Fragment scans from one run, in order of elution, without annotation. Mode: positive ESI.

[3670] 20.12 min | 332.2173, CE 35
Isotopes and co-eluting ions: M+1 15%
strong (>30%): 315.197 323.811
medium (5-30%): 202.169 213.120 214.097 219.147 244.101 252.142 286.836 307.100 316.135 316.749 324.802
weak (<5%): 147.990

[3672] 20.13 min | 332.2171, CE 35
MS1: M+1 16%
strong (>30%): 213.019 314.208
medium (5-30%): 185.076 198.967
weak (<5%): 243.093

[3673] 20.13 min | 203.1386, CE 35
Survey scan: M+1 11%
strong (>30%): 85.921
medium (5-30%): 132.031 157.033 184.933

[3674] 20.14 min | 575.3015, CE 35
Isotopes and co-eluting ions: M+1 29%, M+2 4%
strong (>30%): 349.175 443.240 557.220
medium (5-30%): 217.039 330.260 331.157 342.378 425.287 462.185 488.696 540.410 558.302
weak (<5%): 227.154 415.293

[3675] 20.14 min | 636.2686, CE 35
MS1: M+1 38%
strong (>30%): 324.940 486.916 617.370 618.366
medium (5-30%): 244.233 245.261 324.233 358.280 359.236 479.197 480.136 600.422 619.410 626.732

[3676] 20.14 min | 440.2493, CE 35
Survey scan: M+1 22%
strong (>30%): 244.182 341.312
medium (5-30%): 197.114 227.117 422.158
weak (<5%): 146.971 294.176 431.302

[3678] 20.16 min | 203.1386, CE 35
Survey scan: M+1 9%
strong (>30%): 85.918
medium (5-30%): 131.974 156.976 184.988
weak (<5%): 174.794

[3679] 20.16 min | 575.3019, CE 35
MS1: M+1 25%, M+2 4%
strong (>30%): 331.184 349.225 443.339 557.389
medium (5-30%): 226.975 342.227 415.273 425.232 442.723 462.238 488.489 540.382 556.470 558.297

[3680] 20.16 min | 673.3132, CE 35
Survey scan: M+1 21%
strong (>30%): 460.259
medium (5-30%): 440.343 442.274 509.278 510.282 527.200 655.322 656.404
weak (<5%): 314.102 654.354

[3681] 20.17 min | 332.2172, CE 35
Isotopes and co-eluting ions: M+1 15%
strong (>30%): 201.954 214.063 315.211 316.194 323.842
medium (5-30%): 200.101 213.016 219.055 244.090 261.044 297.887 310.992 325.241 326.877

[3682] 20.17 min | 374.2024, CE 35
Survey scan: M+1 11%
strong (>30%): 243.130 356.253 357.156
medium (5-30%): 147.058 226.248 293.182 339.247 340.135 364.931 365.706
weak (<5%): 288.288 345.421 355.250 366.373

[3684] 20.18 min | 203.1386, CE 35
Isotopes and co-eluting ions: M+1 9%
strong (>30%): 85.953 185.047
medium (5-30%): 131.994 157.047

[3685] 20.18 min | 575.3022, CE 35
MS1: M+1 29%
strong (>30%): 331.143 349.239 443.245 557.378 558.330
medium (5-30%): 217.099 226.982 313.139 330.085 342.193 425.256 482.130 540.448 556.623

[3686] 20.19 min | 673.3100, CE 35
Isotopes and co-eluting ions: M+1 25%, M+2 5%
strong (>30%): 460.246
medium (5-30%): 440.173 442.304 509.196 510.381 527.349 655.360 656.414
weak (<5%): 314.116 638.396 654.450 664.643

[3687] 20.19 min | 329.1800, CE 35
strong (>30%): 214.085
medium (5-30%): 240.216 283.081 311.223 312.250 320.201
weak (<5%): 197.145 263.283 285.189 301.127

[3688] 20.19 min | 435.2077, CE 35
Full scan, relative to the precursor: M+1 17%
strong (>30%): 416.234 417.228
medium (5-30%): 220.132 234.205 254.092 260.261 288.243 312.175 315.947 330.123 399.256 418.262 425.745
weak (<5%): 355.245

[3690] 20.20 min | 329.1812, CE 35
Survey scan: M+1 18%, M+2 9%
strong (>30%): 214.010
medium (5-30%): 312.234 320.050
weak (<5%): 196.959

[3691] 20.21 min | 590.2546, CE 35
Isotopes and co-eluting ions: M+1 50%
strong (>30%): 258.103 276.145 315.186 444.311 571.408 572.337 573.317
medium (5-30%): 241.081 298.185 443.402 458.271 554.402 555.276 556.372

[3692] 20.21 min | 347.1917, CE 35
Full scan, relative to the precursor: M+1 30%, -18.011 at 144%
strong (>30%): 242.091 329.131 337.862
medium (5-30%): 171.214 177.125 213.918 215.971 244.233 282.916 301.136 330.231 340.882
weak (<5%): 197.073 278.222

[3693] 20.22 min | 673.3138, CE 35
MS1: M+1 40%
strong (>30%): 460.294
medium (5-30%): 440.313 442.247 509.378 510.295 527.224 655.299 656.425
weak (<5%): 637.477

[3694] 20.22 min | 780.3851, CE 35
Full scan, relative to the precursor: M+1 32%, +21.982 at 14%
strong (>30%): 437.243 762.441
medium (5-30%): 419.357 536.420 554.386 675.428 744.494
weak (<5%): 243.181 332.213

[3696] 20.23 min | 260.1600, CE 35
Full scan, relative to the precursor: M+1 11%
strong (>30%): 242.113 243.065

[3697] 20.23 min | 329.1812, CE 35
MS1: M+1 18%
strong (>30%): 214.080
medium (5-30%): 197.099 312.192

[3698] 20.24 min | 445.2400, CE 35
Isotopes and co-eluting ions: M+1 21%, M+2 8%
strong (>30%): 285.189 313.099 426.322 427.313 428.305
medium (5-30%): 203.146 241.988 261.085 298.215 410.304 436.043
weak (<5%): 204.114 244.241 332.163

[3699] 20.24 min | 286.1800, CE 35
strong (>30%): 187.049 196.992
medium (5-30%): 169.064 173.057 211.002 268.123 276.927

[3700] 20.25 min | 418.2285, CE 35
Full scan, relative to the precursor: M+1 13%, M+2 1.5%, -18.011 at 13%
strong (>30%): 400.248 401.223
medium (5-30%): 248.020 299.151 300.264
weak (<5%): 230.137

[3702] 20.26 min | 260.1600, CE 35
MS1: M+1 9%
strong (>30%): 242.135 243.163
weak (<5%): 147.007

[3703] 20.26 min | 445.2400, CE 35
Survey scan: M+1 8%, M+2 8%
strong (>30%): 285.178 313.064 427.227 428.355
medium (5-30%): 203.079 204.136 242.026 261.138 298.192 410.341 426.276
weak (<5%): 243.076 399.049 436.276

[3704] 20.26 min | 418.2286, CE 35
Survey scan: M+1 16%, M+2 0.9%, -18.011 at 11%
strong (>30%): 400.258 401.240
medium (5-30%): 248.120 299.147 300.131

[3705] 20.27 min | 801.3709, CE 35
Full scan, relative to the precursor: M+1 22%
strong (>30%): 588.440 655.317
medium (5-30%): 442.243 637.310 638.285 783.516 784.426
weak (<5%): 570.355

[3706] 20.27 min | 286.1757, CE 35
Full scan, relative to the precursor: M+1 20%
strong (>30%): 187.055 197.039
medium (5-30%): 168.954 173.078 211.076 268.246 277.083 277.850

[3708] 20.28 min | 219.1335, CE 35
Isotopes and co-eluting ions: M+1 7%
strong (>30%): 132.042 173.101 201.030

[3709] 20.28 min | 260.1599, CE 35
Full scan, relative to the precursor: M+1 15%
strong (>30%): 242.171 243.115

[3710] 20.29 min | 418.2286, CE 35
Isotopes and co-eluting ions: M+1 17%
strong (>30%): 400.215 401.215
medium (5-30%): 248.013 299.124 300.191
weak (<5%): 230.100 231.090 383.254 402.244

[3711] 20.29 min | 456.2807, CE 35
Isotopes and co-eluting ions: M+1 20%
strong (>30%): 244.169
weak (<5%): 438.359

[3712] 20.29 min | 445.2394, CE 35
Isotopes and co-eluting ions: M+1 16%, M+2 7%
strong (>30%): 285.084 313.108 427.238 428.224
medium (5-30%): 203.044 242.040 261.105 410.281 426.333
weak (<5%): 204.042 211.056 268.259 298.246 398.995

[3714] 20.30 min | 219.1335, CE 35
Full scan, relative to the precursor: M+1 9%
strong (>30%): 131.958 173.055 201.027

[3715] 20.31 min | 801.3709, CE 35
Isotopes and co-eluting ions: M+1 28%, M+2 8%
strong (>30%): 588.328 655.319
medium (5-30%): 637.354 638.425 783.509 784.389
weak (<5%): 442.208 570.314

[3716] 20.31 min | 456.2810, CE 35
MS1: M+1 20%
strong (>30%): 244.087
weak (<5%): 438.240

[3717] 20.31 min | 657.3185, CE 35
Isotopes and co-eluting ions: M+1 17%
strong (>30%): 244.092 414.249
medium (5-30%): 315.267 354.336 372.253 386.270 396.167 397.230 443.144 459.238 511.301 639.319 640.386 648.106

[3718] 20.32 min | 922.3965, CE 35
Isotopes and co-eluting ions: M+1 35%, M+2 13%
strong (>30%): 504.176 505.233 560.093 577.314 606.853 706.743 776.291 794.799 858.293 903.485 904.570
medium (5-30%): 418.422 565.229 614.136

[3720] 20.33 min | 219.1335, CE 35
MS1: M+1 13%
strong (>30%): 132.051 173.027 201.045

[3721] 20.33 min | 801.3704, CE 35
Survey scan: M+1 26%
strong (>30%): 588.421 655.429
medium (5-30%): 442.307 638.425 783.445 784.423
weak (<5%): 362.135 570.331 637.311

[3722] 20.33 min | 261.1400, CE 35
strong (>30%): 147.958 243.127
medium (5-30%): 86.043 215.063 242.304 244.165
weak (<5%): 130.054 226.172 252.006

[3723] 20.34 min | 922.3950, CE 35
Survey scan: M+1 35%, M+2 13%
strong (>30%): 645.491 685.300 705.928 714.186 719.642 765.465 784.631 799.401 801.719 823.618 846.277 903.519 904.718 905.616

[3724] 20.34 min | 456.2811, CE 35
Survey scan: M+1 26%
strong (>30%): 244.184
medium (5-30%): 355.275 438.295
weak (<5%): 337.336 385.374 394.305 412.272 420.369 437.407 447.037 448.192

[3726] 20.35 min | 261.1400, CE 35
strong (>30%): 147.953 243.092
medium (5-30%): 85.908 129.908 215.110 226.036 244.203

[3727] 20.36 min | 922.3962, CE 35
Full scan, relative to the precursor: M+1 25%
strong (>30%): 418.211 565.212 670.689 903.443
medium (5-30%): 358.748 462.462 503.257 747.264 776.466 807.140 835.612 878.482 904.214 904.988

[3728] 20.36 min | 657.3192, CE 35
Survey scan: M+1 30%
strong (>30%): 244.114 414.230
medium (5-30%): 315.129 354.222 372.311 386.238 396.293 397.138 511.245 558.331 639.359 640.425
weak (<5%): 369.039 459.326

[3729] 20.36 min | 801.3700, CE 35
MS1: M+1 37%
strong (>30%): 588.337 589.413 655.321
medium (5-30%): 637.337 638.332 656.445 783.416 784.379 785.436
weak (<5%): 570.279 766.420

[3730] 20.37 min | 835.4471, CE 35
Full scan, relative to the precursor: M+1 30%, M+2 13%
strong (>30%): 418.281
medium (5-30%): 400.192 817.401
weak (<5%): 299.095

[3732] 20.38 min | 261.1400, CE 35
strong (>30%): 147.999 243.121
medium (5-30%): 85.994 215.176 242.208 244.193
weak (<5%): 130.016 226.156

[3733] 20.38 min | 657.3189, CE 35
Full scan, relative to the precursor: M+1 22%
strong (>30%): 244.232 414.233 639.290
medium (5-30%): 315.141 345.170 369.196 372.341 386.186 396.277 397.279 511.475 558.321 640.334
weak (<5%): 227.228

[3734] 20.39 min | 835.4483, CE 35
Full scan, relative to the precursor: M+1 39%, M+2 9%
strong (>30%): 418.299
medium (5-30%): 299.174 400.262 817.273

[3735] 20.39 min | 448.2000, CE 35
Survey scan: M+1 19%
strong (>30%): 313.092 394.123 412.317 429.411 430.213
medium (5-30%): 242.044 243.105 247.207 285.150 300.066 315.169 331.160 411.673 439.037

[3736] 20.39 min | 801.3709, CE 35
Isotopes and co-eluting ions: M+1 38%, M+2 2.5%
strong (>30%): 588.340 589.353 655.372
medium (5-30%): 442.216 637.317 638.310 656.410 783.496 784.399 785.417
weak (<5%): 570.340 571.424 620.273 639.347

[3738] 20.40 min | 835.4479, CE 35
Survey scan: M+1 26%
strong (>30%): 418.303
medium (5-30%): 299.247 400.228
weak (<5%): 817.367

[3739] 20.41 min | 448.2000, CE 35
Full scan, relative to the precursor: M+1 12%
strong (>30%): 313.150 394.090 412.253 430.247
medium (5-30%): 243.025 295.036 331.119 366.213 384.215 429.317
weak (<5%): 247.205 262.059 285.158 316.151

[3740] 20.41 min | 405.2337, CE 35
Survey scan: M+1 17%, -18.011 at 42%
strong (>30%): 387.206
medium (5-30%): 173.005 193.107 205.090 212.949 274.204 276.279 297.191 300.105 334.127 343.305 369.242 388.221 395.848

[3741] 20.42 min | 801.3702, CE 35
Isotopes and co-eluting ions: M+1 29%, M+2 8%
strong (>30%): 588.345 589.326 655.336
medium (5-30%): 638.382 656.425 783.396 784.398 785.443
weak (<5%): 442.317 570.258 571.345 637.292 639.286

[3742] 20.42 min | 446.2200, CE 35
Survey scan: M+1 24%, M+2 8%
strong (>30%): 285.148 313.137 428.299
medium (5-30%): 242.075 261.100 314.209 371.346 410.280 427.368 429.252 436.491
weak (<5%): 225.159 286.097 411.326

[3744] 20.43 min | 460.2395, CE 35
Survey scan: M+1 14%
strong (>30%): 361.219 442.196
medium (5-30%): 197.086 246.111 284.141 313.197 341.193 343.108 398.315
weak (<5%): 424.249 450.490

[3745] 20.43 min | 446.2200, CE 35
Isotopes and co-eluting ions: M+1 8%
strong (>30%): 242.083 285.113 313.119 427.308 428.252
medium (5-30%): 225.109 261.159 286.238 299.191 314.156 371.245 410.183 411.346 429.312

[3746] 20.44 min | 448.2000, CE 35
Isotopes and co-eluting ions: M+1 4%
strong (>30%): 313.066 394.130 412.160 430.231
medium (5-30%): 242.060 243.117 246.962 295.173 315.172 331.043 429.276
weak (<5%): 300.154 366.163 372.130

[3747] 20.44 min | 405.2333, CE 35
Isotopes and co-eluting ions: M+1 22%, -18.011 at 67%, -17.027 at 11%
strong (>30%): 300.200 387.199 396.054
medium (5-30%): 175.128 185.127 193.070 213.093 235.131 282.223 334.266 338.153 341.233 369.191 372.896

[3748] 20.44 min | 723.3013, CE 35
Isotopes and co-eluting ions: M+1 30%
strong (>30%): 219.194 604.451 704.316 705.342 713.880 715.099
medium (5-30%): 418.321 558.310 566.475 577.465 613.009 664.501 686.429 706.287

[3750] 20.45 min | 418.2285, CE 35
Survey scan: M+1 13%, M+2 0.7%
strong (>30%): 400.241
medium (5-30%): 248.143 299.119
weak (<5%): 230.095 401.336

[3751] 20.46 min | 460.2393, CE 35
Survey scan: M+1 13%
strong (>30%): 361.183 442.208
medium (5-30%): 197.019 246.132 284.209 313.257 341.258 343.259 398.299 424.241
weak (<5%): 323.298

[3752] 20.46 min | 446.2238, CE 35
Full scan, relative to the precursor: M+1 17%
strong (>30%): 242.051 313.131 428.333
medium (5-30%): 225.113 261.086 285.133 299.261 314.141 371.280 410.219 411.252 427.468 429.279 436.432

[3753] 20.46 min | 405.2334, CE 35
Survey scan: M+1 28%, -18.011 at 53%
strong (>30%): 213.019 369.263 387.186
medium (5-30%): 193.091 292.083 300.187 388.267 395.995
weak (<5%): 185.195 240.073 273.980 330.095 341.191 396.875

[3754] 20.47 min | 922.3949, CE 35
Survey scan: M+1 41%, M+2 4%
strong (>30%): 418.281 905.576
medium (5-30%): 413.967 631.959 647.560 695.057 706.948 747.740 758.380 759.420 852.278 901.153 904.677 906.492

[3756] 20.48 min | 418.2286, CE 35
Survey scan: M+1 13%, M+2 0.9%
strong (>30%): 400.236
medium (5-30%): 248.082 299.152 401.363
weak (<5%): 230.156

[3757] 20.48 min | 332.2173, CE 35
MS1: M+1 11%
strong (>30%): 213.022 314.164
medium (5-30%): 185.125
weak (<5%): 199.112 243.065 322.753

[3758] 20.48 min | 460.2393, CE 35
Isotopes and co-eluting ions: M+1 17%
strong (>30%): 361.251 442.203
medium (5-30%): 197.015 246.118 284.186 313.229 341.162 398.330 424.284
weak (<5%): 343.181

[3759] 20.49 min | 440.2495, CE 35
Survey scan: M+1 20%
strong (>30%): 244.132 341.226
medium (5-30%): 196.988 348.239 422.324 423.337
weak (<5%): 215.158 227.099 294.145 381.305 383.317

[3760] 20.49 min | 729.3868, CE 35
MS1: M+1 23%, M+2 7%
strong (>30%): 501.385
medium (5-30%): 457.326 483.358 484.384 685.433 711.457 712.506
weak (<5%): 465.396 466.304 650.401

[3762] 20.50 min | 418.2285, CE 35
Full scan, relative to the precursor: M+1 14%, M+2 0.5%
strong (>30%): 400.212
medium (5-30%): 248.117 299.121
weak (<5%): 230.260 401.192

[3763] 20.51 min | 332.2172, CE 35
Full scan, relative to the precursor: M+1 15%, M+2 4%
strong (>30%): 213.018 314.152
medium (5-30%): 185.034 243.098
weak (<5%): 199.034

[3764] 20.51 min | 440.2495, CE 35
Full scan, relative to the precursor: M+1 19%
strong (>30%): 244.118 341.223
medium (5-30%): 197.095 294.274 422.251 423.324
weak (<5%): 146.955 215.157 227.228 348.098 365.249

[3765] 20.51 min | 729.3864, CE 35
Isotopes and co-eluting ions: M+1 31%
strong (>30%): 501.451
medium (5-30%): 457.366 483.392 484.391 685.465 711.467 712.518
weak (<5%): 439.397 465.424 650.481

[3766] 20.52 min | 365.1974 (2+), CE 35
strong (>30%): 229.039 356.193 501.365
medium (5-30%): 201.083 242.304 251.173 272.219 347.546 356.874 373.305 483.515 502.477 616.457
weak (<5%): 458.267

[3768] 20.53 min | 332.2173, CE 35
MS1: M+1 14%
strong (>30%): 213.069 314.184
medium (5-30%): 185.064
weak (<5%): 199.156 243.043 322.890

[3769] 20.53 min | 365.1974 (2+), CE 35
strong (>30%): 356.514 501.385
medium (5-30%): 201.128 229.000 242.270 251.168 272.291 347.469 373.274 483.363 502.425 616.517
weak (<5%): 355.775 458.405

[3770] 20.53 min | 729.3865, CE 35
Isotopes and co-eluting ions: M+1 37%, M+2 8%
strong (>30%): 501.367
medium (5-30%): 457.408 483.360 484.447 685.417 711.479 712.485
weak (<5%): 255.141 439.354 465.330 466.317 650.504

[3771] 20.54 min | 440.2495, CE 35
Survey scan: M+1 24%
strong (>30%): 244.121 341.289
medium (5-30%): 196.967 294.270 422.283 423.258
weak (<5%): 147.002 215.080 227.216 381.291

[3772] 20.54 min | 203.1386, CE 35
strong (>30%): 85.938
medium (5-30%): 132.054 157.034 185.005
weak (<5%): 174.810

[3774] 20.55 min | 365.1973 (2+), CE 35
strong (>30%): 229.114 356.292 356.922 501.400
medium (5-30%): 201.162 242.215 251.153 272.296 347.464 373.332 483.406 502.396 616.461
weak (<5%): 183.194

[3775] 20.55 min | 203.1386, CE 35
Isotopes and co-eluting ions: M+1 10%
strong (>30%): 85.999
medium (5-30%): 156.981 184.949
weak (<5%): 132.031 174.822

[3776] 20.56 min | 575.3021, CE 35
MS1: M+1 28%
strong (>30%): 349.189 443.216 557.232
medium (5-30%): 313.040 331.207 357.256 375.214 425.237 462.294 539.403 540.428 558.327
weak (<5%): 217.112 258.226

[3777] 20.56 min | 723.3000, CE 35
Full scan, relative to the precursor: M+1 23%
strong (>30%): 219.082 704.436 705.456
medium (5-30%): 473.104 508.342 518.387 521.704 535.615 566.530 577.391 664.426 673.478 686.142 706.355

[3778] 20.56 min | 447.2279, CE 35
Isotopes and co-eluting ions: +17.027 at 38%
strong (>30%): 430.242 431.268
medium (5-30%): 242.107 243.010 244.119 286.273 313.147 330.192 331.228 391.454 394.162 412.110 413.344 439.914

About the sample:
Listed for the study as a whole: food metagenome, blank sample
MS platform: LTQ-FT (Thermo Fisher Scientific)
Sample: organism: food metagenome; food: Natto
Study: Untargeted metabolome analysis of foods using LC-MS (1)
